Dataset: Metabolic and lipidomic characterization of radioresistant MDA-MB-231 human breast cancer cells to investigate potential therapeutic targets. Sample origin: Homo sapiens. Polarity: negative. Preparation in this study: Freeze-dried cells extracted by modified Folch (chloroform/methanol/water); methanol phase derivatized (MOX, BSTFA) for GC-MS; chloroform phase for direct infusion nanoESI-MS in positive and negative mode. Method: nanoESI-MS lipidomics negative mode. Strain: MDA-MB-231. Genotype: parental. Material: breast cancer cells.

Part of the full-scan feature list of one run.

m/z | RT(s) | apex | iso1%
716.5 | 79 | 2.5e3 | -
592.1 | 79 | 4.7e3 | -
809.2 | 79 | 4.0e3 | -
792.5 | 79 | 2.4e3 | -
607.8 | 79 | 4.3e3 | -
616.8 | 79 | 3.3e3 | -
762.2 | 79 | 2.9e3 | -
639.7 | 79 | 2.8e3 | -
774.5 | 79 | 2.6e3 | -
792.6 | 79 | 2.4e3 | -
775.3 | 79 | 2.3e3 | -
559.4 | 79 | 3.8e3 | -
580.0 | 79 | 3.5e3 | -
599.6 | 79 | 2.7e3 | -
873.6 | 79 | 2.2e3 | -
609.5 | 79 | 4.6e3 | -
606.4 | 79 | 3.7e3 | -
819.5 | 79 | 3.5e3 | -
810.1 | 79 | 3.4e3 | -
818.2 | 79 | 3.2e3 | -
812.5 | 79 | 2.9e3 | -
619.0 | 79 | 2.5e3 | -
1067.6 | 79 | 2.3e3 | -
511.2 | 79 | 4.7e3 | -
861.6 | 79 | 4.0e3 | 69
558.2 | 79 | 3.4e3 | -
1064.5 | 79 | 3.2e3 | -
642.1 | 79 | 2.8e3 | -
549.5 | 79 | 2.5e3 | -
533.0 | 79 | 2.5e3 | -
484.3 | 80 | 2.3e3 | -
761.3 | 80 | 5.0e3 | -
614.1 | 80 | 4.1e3 | -
776.6 | 80 | 3.3e3 | -
846.5 | 80 | 2.5e3 | -
569.6 | 80 | 2.5e3 | -
793.5 | 80 | 2.4e3 | -
581.9 | 80 | 3.3e3 | -
556.5 | 80 | 3.1e3 | -
580.5 | 80 | 2.8e3 | -
834.4 | 80 | 2.6e3 | -
804.4 | 80 | 2.5e3 | -
807.4 | 80 | 4.8e3 | -
509.1 | 80 | 4.5e3 | -
808.7 | 80 | 4.0e3 | -
816.5 | 80 | 2.8e3 | -
508.3 | 80 | 2.5e3 | -
580.0 | 80 | 4.0e3 | -
577.7 | 80 | 3.8e3 | -
568.6 | 80 | 3.5e3 | -
576.4 | 80 | 3.2e3 | -
719.5 | 80 | 3.0e3 | -
746.5 | 80 | 2.7e3 | -
812.0 | 80 | 2.4e3 | -
624.2 | 80 | 2.3e3 | -
567.1 | 80 | 3.6e3 | -
551.8 | 80 | 3.0e3 | 55
766.6 | 80 | 2.3e3 | -
630.0 | 80 | 2.2e3 | -
1038.4 | 80 | 2.2e3 | -
886.9 | 80 | 3.7e3 | -
834.5 | 80 | 3.6e3 | -
750.5 | 80 | 2.9e3 | -
1068.0 | 80 | 2.3e3 | -
608.3 | 80 | 5.0e3 | -
785.2 | 80 | 4.7e3 | -
613.4 | 80 | 3.6e3 | -
557.2 | 80 | 3.4e3 | -
540.4 | 80 | 3.3e3 | -
833.8 | 80 | 2.8e3 | -
757.4 | 80 | 2.4e3 | -
836.5 | 81 | 5.0e3 | -
597.2 | 81 | 3.7e3 | -
861.9 | 81 | 2.7e3 | -
812.5 | 81 | 2.7e3 | 56
508.9 | 81 | 4.7e3 | 49
611.2 | 81 | 4.5e3 | -
590.0 | 81 | 4.3e3 | -
614.1 | 81 | 3.6e3 | -
809.5 | 81 | 3.5e3 | -
567.7 | 81 | 3.5e3 | -
774.6 | 81 | 2.7e3 | -
580.2 | 81 | 4.3e3 | -
556.9 | 81 | 4.3e3 | -
607.9 | 81 | 3.8e3 | -
805.5 | 81 | 3.7e3 | -
809.8 | 81 | 3.7e3 | -
600.2 | 81 | 3.6e3 | -
577.6 | 81 | 3.6e3 | -
1065.7 | 81 | 3.4e3 | 75
1062.4 | 81 | 2.8e3 | -
844.4 | 81 | 2.4e3 | -
834.3 | 81 | 2.3e3 | -
857.6 | 81 | 2.3e3 | -
586.4 | 81 | 5.5e3 | -
534.4 | 81 | 5.3e3 | -
589.0 | 81 | 3.7e3 | -
593.6 | 81 | 3.7e3 | -
549.1 | 81 | 2.6e3 | -
1042.4 | 81 | 2.6e3 | -
